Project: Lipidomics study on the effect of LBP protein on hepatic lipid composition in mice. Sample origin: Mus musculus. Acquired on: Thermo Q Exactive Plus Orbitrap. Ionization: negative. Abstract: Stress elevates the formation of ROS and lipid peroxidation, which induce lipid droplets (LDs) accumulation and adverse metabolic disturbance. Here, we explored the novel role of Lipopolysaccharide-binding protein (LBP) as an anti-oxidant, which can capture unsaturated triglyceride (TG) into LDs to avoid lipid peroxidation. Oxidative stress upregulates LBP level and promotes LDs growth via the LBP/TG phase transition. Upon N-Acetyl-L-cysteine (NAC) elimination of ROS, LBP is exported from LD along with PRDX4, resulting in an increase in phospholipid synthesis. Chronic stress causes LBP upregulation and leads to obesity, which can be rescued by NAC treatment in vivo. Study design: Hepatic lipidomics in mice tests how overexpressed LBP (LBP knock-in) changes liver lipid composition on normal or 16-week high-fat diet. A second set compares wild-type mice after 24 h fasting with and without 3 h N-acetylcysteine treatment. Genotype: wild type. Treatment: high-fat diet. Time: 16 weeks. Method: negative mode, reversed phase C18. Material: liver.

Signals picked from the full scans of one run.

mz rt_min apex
974.532 11.35 7.5e4
221.153 11.35 7.3e4
1182.492 11.35 6.3e4
249.148 11.35 5.8e4
228.797 11.35 5.7e4
275.112 11.35 4.9e4
746.583 11.35 4.3e4
207.101 11.35 4.2e4
950.605 11.38 2.2e5
930.541 11.38 1.8e5
210.948 11.38 1.5e5
1172.537 11.38 1.0e5
998.528 11.38 8.7e4
1018.592 11.38 8.5e4
886.553 11.38 7.7e4
380.269 11.38 4.9e4
221.080 11.38 4.4e4
527.356 11.38 4.4e4
390.904 11.38 4.2e4
816.571 11.38 3.9e4
991.630 11.40 2.2e5
254.937 11.40 4.3e4
952.617 11.40 4.1e4
836.536 11.42 1.0e5
1059.616 11.42 1.0e5
845.626 11.42 5.5e4
994.592 11.45 1.7e5
1062.580 11.45 8.8e4
848.589 11.45 4.9e4
240.869 11.45 4.6e4
986.633 11.45 3.9e4
965.615 11.47 2.0e5
1033.601 11.47 1.1e5
819.612 11.47 5.6e4
1101.589 11.47 5.4e4
563.501 11.49 7.6e4
424.909 11.49 4.0e4
728.556 11.54 2.6e5
681.508 11.54 1.7e5
1211.743 11.54 8.6e4
718.535 11.56 3.8e5
786.523 11.56 7.7e4
1130.567 11.56 4.8e4
627.529 11.58 2.7e5
678.525 11.58 9.2e4
861.629 11.58 5.3e4
728.808 11.58 4.2e4
707.524 11.61 1.7e5
320.884 11.61 1.2e5
456.858 11.61 1.0e5
388.871 11.61 8.0e4
660.821 11.61 6.5e4
443.863 11.61 5.3e4
752.556 11.63 1.1e5
236.013 11.63 3.9e4
838.554 11.65 1.5e5
829.526 11.65 6.6e4
938.484 11.65 6.4e4
958.469 11.65 6.3e4
232.913 11.65 4.5e4
939.626 11.65 4.0e4
948.513 11.68 3.6e5
1016.499 11.68 1.9e5
802.509 11.68 1.9e5
942.495 11.68 1.2e5
874.509 11.68 1.2e5
870.497 11.68 1.2e5
820.581 11.68 1.0e5
1084.486 11.68 9.2e4
1010.483 11.68 9.2e4
890.480 11.68 8.1e4
906.541 11.68 7.1e4
1078.470 11.68 6.3e4
1026.457 11.68 6.1e4
864.500 11.68 5.9e4
1006.469 11.68 5.7e4
964.488 11.68 5.0e4
862.553 11.70 2.6e5
826.638 11.70 2.0e5
930.541 11.70 1.1e5
816.609 11.70 9.1e4
908.544 11.70 8.2e4
588.688 11.70 5.4e4
223.027 11.70 5.1e4
885.545 11.70 4.8e4
316.885 11.70 4.3e4
447.906 11.70 4.1e4
586.686 11.70 3.9e4
744.476 11.72 2.1e5
662.570 11.72 1.1e5
778.572 11.72 1.1e5
652.541 11.72 6.2e4
636.554 11.74 2.5e5
868.606 11.74 2.1e5
626.525 11.74 1.5e5
817.608 11.74 1.3e5
653.544 11.74 1.1e5
906.629 11.77 8.0e4
1550.884 11.79 3.0e5
1618.870 11.79 1.3e5
1686.858 11.79 4.9e4
911.643 11.84 3.2e5
875.682 11.84 2.3e5
979.631 11.84 1.8e5
884.635 11.84 1.4e5
852.652 11.84 1.1e5
1047.617 11.84 9.3e4
770.492 11.84 6.7e4
943.669 11.84 6.1e4
688.585 11.86 4.2e4
901.611 11.86 4.1e4
846.618 11.88 1.6e5
826.638 11.88 1.2e5
1279.818 11.88 9.5e4
816.609 11.88 6.1e4
908.541 11.88 4.3e4
969.594 11.88 3.8e4
953.615 11.91 3.2e5
849.666 11.91 2.9e5
802.572 11.91 2.7e5
1021.602 11.91 1.5e5
1263.823 11.91 1.1e5
1089.588 11.91 8.6e4
917.654 11.91 8.4e4
807.613 11.91 8.1e4
875.600 11.91 7.8e4
910.649 11.91 6.5e4
870.559 11.91 6.3e4
943.585 11.91 5.0e4
947.597 11.91 4.7e4
1157.576 11.91 4.3e4
986.636 11.91 4.3e4
1015.584 11.91 4.2e4
846.559 11.93 3.1e5
914.546 11.93 1.3e5
430.925 11.93 8.2e4
982.535 11.93 7.9e4
356.919 11.93 3.9e4
792.608 11.95 1.7e5
332.920 11.95 6.2e4
279.855 11.95 4.4e4
550.860 11.95 4.3e4
568.837 11.95 3.9e4
401.923 11.98 5.3e4
370.884 11.98 4.9e4
214.989 11.98 4.5e4
1161.730 11.98 4.3e4
691.461 12.00 1.5e5
404.879 12.00 6.3e4
609.555 12.00 5.9e4
644.847 12.00 5.9e4
588.821 12.00 5.8e4
714.840 12.00 5.2e4
420.903 12.00 5.1e4
296.888 12.00 5.1e4
656.812 12.00 4.7e4
526.865 12.00 3.9e4
792.855 12.00 3.8e4
694.460 12.02 1.2e5
576.860 12.02 7.5e4
1193.784 12.02 7.4e4
612.555 12.02 5.3e4
411.878 12.02 4.3e4
379.919 12.02 4.2e4
215.068 12.02 4.2e4
211.881 12.05 2.5e5
1187.745 12.07 3.6e5
1209.726 12.07 1.3e5
868.640 12.07 9.7e4
308.914 12.07 8.2e4
458.878 12.07 5.6e4
586.686 12.07 5.4e4
410.862 12.07 4.8e4
702.808 12.07 4.3e4
374.904 12.09 1.8e5
384.859 12.09 1.7e5
258.914 12.09 1.6e5
572.849 12.09 8.7e4
452.845 12.09 7.6e4
734.826 12.09 7.0e4
472.830 12.09 6.2e4
252.776 12.09 5.8e4
634.821 12.09 5.8e4
334.895 12.09 4.9e4
1277.712 12.09 4.4e4
262.767 12.09 4.3e4
521.910 12.09 4.3e4
244.886 12.09 4.1e4
470.869 12.09 3.8e4
780.587 12.12 2.6e5
390.890 12.12 7.3e4
624.865 12.12 7.1e4
566.834 12.12 6.9e4
848.574 12.12 6.1e4
375.876 12.12 5.2e4
571.866 12.12 5.0e4
728.808 12.12 4.8e4
724.801 12.12 4.7e4
587.687 12.12 4.6e4
392.893 12.12 4.3e4
730.820 12.12 4.0e4
802.813 12.12 3.9e4
514.817 12.12 3.8e4
442.891 12.14 1.9e5
368.887 12.14 1.2e5
732.476 12.14 1.1e5
738.486 12.14 1.1e5
322.902 12.14 1.1e5
520.833 12.14 7.4e4
656.580 12.14 6.9e4
404.927 12.14 6.4e4
488.890 12.14 5.9e4
398.852 12.14 5.9e4
708.825 12.14 5.8e4
1213.758 12.14 5.8e4
453.923 12.14 5.1e4
1497.916 12.14 5.1e4
500.849 12.14 4.0e4
582.878 12.16 2.3e5
650.865 12.16 1.3e5
640.837 12.16 6.7e4
566.900 12.16 5.3e4
384.873 12.16 5.1e4
466.839 12.16 4.6e4
526.850 12.16 4.3e4
393.891 12.16 4.3e4
650.570 12.16 4.3e4
326.901 12.18 3.2e5
462.875 12.18 2.6e5
530.862 12.18 2.1e5
666.837 12.18 9.9e4
604.868 12.18 7.6e4
316.872 12.18 7.2e4
498.846 12.18 5.4e4
249.962 12.18 5.3e4
507.873 12.18 4.9e4
225.895 12.18 4.2e4
624.554 12.21 2.1e5
254.915 12.21 1.6e5
614.526 12.21 1.4e5
588.688 12.21 1.2e5
262.878 12.21 1.1e5
796.582 12.21 7.0e4
376.901 12.21 6.2e4
692.852 12.21 5.5e4
386.857 12.21 5.1e4
514.890 12.23 3.2e5
588.895 12.23 3.1e5
510.878 12.23 1.6e5
646.853 12.23 7.5e4
512.875 12.23 6.0e4
540.818 12.23 4.6e4
432.862 12.23 4.1e4
712.834 12.23 4.0e4
728.556 12.25 2.7e5
872.679 12.25 2.5e5
306.917 12.25 2.2e5
846.559 12.25 1.6e5
656.882 12.25 1.4e5
578.866 12.25 1.2e5
536.881 12.25 1.1e5
724.868 12.25 8.9e4
840.652 12.25 8.9e4
444.888 12.25 8.6e4
718.852 12.25 7.4e4
498.913 12.25 7.3e4
592.833 12.25 7.3e4
796.543 12.25 6.7e4
240.927 12.25 5.5e4
469.910 12.25 5.0e4
396.890 12.25 5.0e4
672.856 12.25 4.8e4
570.835 12.25 4.4e4
504.862 12.27 1.2e5
468.894 12.27 1.2e5
524.845 12.27 9.7e4
862.645 12.27 9.4e4
556.878 12.27 9.0e4
758.491 12.27 7.8e4
317.949 12.27 5.9e4
580.863 12.27 5.5e4
618.847 12.27 4.8e4
314.930 12.27 4.2e4
776.812 12.27 3.9e4
915.549 12.27 3.9e4
492.896 12.27 3.9e4
598.850 12.30 1.6e5
333.936 12.30 6.2e4
385.936 12.30 4.9e4
676.585 12.30 4.6e4
814.637 12.32 2.9e5
896.544 12.32 9.4e4
914.650 12.32 9.2e4
928.570 12.32 7.6e4
882.624 12.32 7.3e4
1084.706 12.32 6.3e4
219.843 12.32 5.3e4
834.619 12.34 3.7e5
1016.721 12.34 2.1e5
928.621 12.34 1.1e5
902.606 12.34 7.9e4
1003.600 12.37 2.3e5
1055.615 12.37 2.0e5
1071.586 12.37 1.9e5
1123.602 12.37 1.8e5
1051.601 12.37 1.6e5
1010.628 12.37 1.3e5
306.935 12.37 1.2e5
1191.588 12.37 1.1e5
1007.564 12.37 8.6e4
1053.603 12.37 8.2e4
335.889 12.37 7.6e4
1077.606 12.37 7.6e4
1187.572 12.37 7.0e4
1265.593 12.37 6.6e4
230.047 12.37 6.3e4
1333.581 12.37 5.3e4
225.958 12.37 4.8e4
1135.572 12.37 4.3e4
237.111 12.37 3.8e4
915.624 12.39 3.7e5
1129.618 12.39 3.4e5
983.612 12.39 3.0e5
797.646 12.39 2.5e5
987.628 12.39 2.4e5
214.418 12.39 2.1e5
939.577 12.39 2.1e5
1197.606 12.39 1.8e5
874.660 12.39 1.7e5
909.634 12.39 1.5e5
942.642 12.39 1.5e5
1139.573 12.39 1.3e5
941.632 12.39 1.2e5
1009.620 12.39 1.2e5
214.668 12.39 1.1e5
1119.588 12.39 1.1e5
214.424 12.39 9.4e4
971.651 12.39 9.2e4
493.239 12.39 8.6e4
361.161 12.39 8.0e4
1207.560 12.39 7.5e4
285.907 12.39 6.8e4
346.015 12.39 4.9e4
295.189 12.39 4.3e4
1645.328 12.41 9.4e4
294.177 12.41 8.4e4
214.952 12.41 6.1e4
805.617 12.41 6.0e4
886.650 12.41 6.0e4
271.153 12.41 4.3e4
206.941 12.41 4.2e4
730.571 12.44 2.9e5
1248.303 12.44 1.7e5
780.587 12.44 1.5e5
213.013 12.44 9.0e4
691.533 12.44 6.0e4
802.556 12.44 4.8e4
228.797 12.44 4.3e4
292.043 12.44 4.2e4
299.958 12.44 4.2e4
229.179 12.44 4.1e4
403.261 12.44 4.1e4
378.273 12.44 4.1e4
771.630 12.46 3.4e5
207.914 12.46 3.0e5
1029.600 12.46 3.0e5
683.524 12.46 2.8e5
977.585 12.46 2.8e5
913.561 12.46 2.3e5
863.680 12.46 2.1e5
883.617 12.46 1.9e5
301.545 12.46 1.6e5
208.165 12.46 1.5e5
945.635 12.46 1.5e5
1165.572 12.46 1.2e5
207.920 12.46 1.2e5
1052.605 12.46 9.8e4
1013.621 12.46 8.0e4
1041.572 12.46 7.3e4
1249.533 12.46 7.0e4
232.930 12.46 6.8e4
297.169 12.46 6.7e4
1081.610 12.46 6.3e4
208.170 12.46 6.3e4
224.911 12.46 5.5e4
572.175 12.46 4.4e4
658.397 12.46 4.3e4
1103.602 12.48 3.7e5
957.601 12.48 2.7e5
1045.572 12.48 2.0e5
1025.587 12.48 1.6e5
1113.560 12.48 1.5e5
1686.295 12.48 1.2e5
973.585 12.48 1.1e5
870.663 12.48 8.2e4
981.550 12.48 7.4e4
257.101 12.48 7.4e4
213.075 12.48 6.8e4
1233.558 12.48 6.8e4
1049.536 12.48 6.5e4
